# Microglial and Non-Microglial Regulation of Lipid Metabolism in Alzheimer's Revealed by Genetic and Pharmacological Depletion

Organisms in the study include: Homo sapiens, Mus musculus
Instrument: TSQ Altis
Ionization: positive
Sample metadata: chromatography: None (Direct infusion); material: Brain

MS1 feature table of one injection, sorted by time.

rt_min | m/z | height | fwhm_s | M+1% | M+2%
0.03 | 975.2 | 1.6e5 | 3 | - | -
0.04 | 938.1 | 1.5e5 | 3 | - | -
0.04 | 864.0 | 1.2e5 | 3 | - | -
0.07 | 894.2 | 2.0e5 | 5 | - | -
0.07 | 973.3 | 1.2e5 | 3 | - | -
0.08 | 702.8 | 2.9e5 | 4 | - | -
0.08 | 629.9 | 2.7e5 | 3 | - | -
0.08 | 503.7 | 9.8e4 | 4 | - | -
0.08 | 992.9 | 9.0e4 | 4 | - | -
0.08 | 955.7 | 1.8e5 | 9 | - | -
0.09 | 958.8 | 1.2e5 | 5 | - | -
0.10 | 719.3 | 2.7e5 | 6 | - | -
0.10 | 638.5 | 2.4e5 | 5 | - | -
0.10 | 912.2 | 1.9e5 | 4 | - | -
0.11 | 516.0 | 3.0e5 | 4 | - | -
0.11 | 622.9 | 2.4e5 | 5 | - | -
0.11 | 944.0 | 1.7e5 | 5 | - | -
0.12 | 672.4 | 2.2e5 | 18 | - | -
0.12 | 989.3 | 1.8e5 | 2 | - | -
0.12 | 984.6 | 1.4e5 | 5 | - | -
0.12 | 971.8 | 1.3e5 | 5 | - | -
0.13 | 650.7 | 1.7e5 | 4 | - | -
0.13 | 927.1 | 1.6e5 | 5 | - | -
0.13 | 977.9 | 1.5e5 | 6 | - | -
0.13 | 983.7 | 9.9e4 | 6 | - | -
0.13 | 654.7 | 2.6e5 | 10 | - | -
0.13 | 635.8 | 2.0e5 | 4 | - | -
0.13 | 903.3 | 1.6e5 | 4 | - | -
0.13 | 684.1 | 1.5e5 | 4 | - | -
0.14 | 883.5 | 2.7e5 | 28 | - | -
0.14 | 950.4 | 2.0e5 | 7 | - | -
0.14 | 940.7 | 1.7e5 | 4 | - | -
0.14 | 959.2 | 1.6e5 | 16 | - | -
0.14 | 961.9 | 1.2e5 | 4 | - | -
0.15 | 640.2 | 2.6e5 | 9 | - | -
0.15 | 597.0 | 2.4e5 | 9 | - | -
0.15 | 981.7 | 1.6e5 | 4 | - | -
0.15 | 924.8 | 1.2e5 | 7 | - | -
0.16 | 715.9 | 2.5e5 | 7 | - | -
0.16 | 568.2 | 2.4e5 | 5 | - | -
0.16 | 541.7 | 1.9e5 | 6 | - | -
0.16 | 998.7 | 1.7e5 | 16 | - | -
0.16 | 977.0 | 1.4e5 | 5 | - | -
0.16 | 993.9 | 1.2e5 | 3 | 67 | -
0.17 | 882.7 | 2.9e5 | 5 | - | -
0.17 | 652.9 | 2.6e5 | 7 | - | -
0.17 | 886.7 | 2.4e5 | 3 | - | -
0.17 | 610.3 | 1.8e5 | 10 | - | -
0.18 | 642.1 | 2.8e5 | 7 | - | -
0.18 | 535.7 | 2.5e5 | 3 | - | -
0.18 | 931.9 | 2.2e5 | 8 | - | -
0.18 | 917.1 | 2.0e5 | 5 | - | -
0.18 | 542.7 | 2.0e5 | 5 | - | -
0.19 | 585.9 | 2.6e5 | 5 | - | -
0.19 | 543.5 | 2.2e5 | 16 | - | -
0.19 | 973.7 | 1.7e5 | 4 | - | -
0.20 | 568.8 | 1.6e5 | 4 | - | -
0.20 | 973.0 | 1.4e5 | 5 | - | -
0.21 | 982.4 | 1.9e5 | 10 | - | -
0.21 | 625.8 | 1.9e5 | 10 | - | -
0.22 | 873.5 | 2.7e5 | 19 | - | -
0.23 | 592.0 | 3.0e5 | 5 | - | -
0.23 | 715.5 | 2.7e5 | 9 | - | -
0.23 | 643.4 | 2.4e5 | 8 | - | -
0.23 | 636.9 | 2.2e5 | 5 | - | -
0.23 | 673.7 | 1.3e5 | 3 | - | -
0.23 | 579.7 | 2.7e5 | 7 | - | -
0.23 | 934.6 | 2.3e5 | 7 | - | -
0.23 | 624.4 | 2.1e5 | 3 | - | -
0.23 | 963.8 | 1.3e5 | 14 | - | -
0.24 | 512.8 | 2.9e5 | 8 | - | -
0.24 | 648.9 | 2.2e5 | 4 | - | -
0.24 | 965.2 | 1.9e5 | 3 | - | -
0.24 | 967.4 | 1.8e5 | 14 | - | -
0.24 | 887.9 | 1.4e5 | 4 | - | -
0.25 | 956.4 | 2.6e5 | 8 | - | -
0.25 | 997.9 | 2.4e5 | 6 | - | -
0.25 | 610.7 | 2.3e5 | 7 | - | -
0.25 | 885.2 | 1.8e5 | 5 | - | -
0.25 | 940.1 | 1.7e5 | 8 | - | -
0.25 | 978.7 | 1.5e5 | 4 | - | -
0.25 | 918.8 | 1.4e5 | 5 | - | -
0.26 | 958.7 | 2.1e5 | 11 | - | -
0.26 | 719.0 | 1.9e5 | 5 | - | -
0.26 | 719.8 | 1.8e5 | 5 | - | -
0.26 | 994.0 | 1.1e5 | 6 | - | -
0.26 | 988.8 | 1.0e5 | 3 | - | -
0.27 | 644.3 | 2.4e5 | 6 | - | -
0.27 | 638.4 | 2.3e5 | 8 | - | -
0.27 | 684.1 | 2.0e5 | 5 | - | -
0.27 | 982.8 | 1.7e5 | 5 | - | -
0.28 | 518.9 | 2.9e5 | 5 | - | -
0.28 | 944.9 | 2.4e5 | 4 | - | -
0.28 | 690.3 | 2.8e5 | 7 | - | -
0.28 | 565.6 | 2.3e5 | 3 | - | -
0.28 | 914.6 | 2.0e5 | 3 | - | -
0.29 | 578.3 | 3.0e5 | 5 | - | -
0.29 | 512.4 | 2.9e5 | 11 | - | -
0.29 | 549.8 | 2.2e5 | 4 | - | -
0.29 | 859.2 | 2.0e5 | 4 | - | -
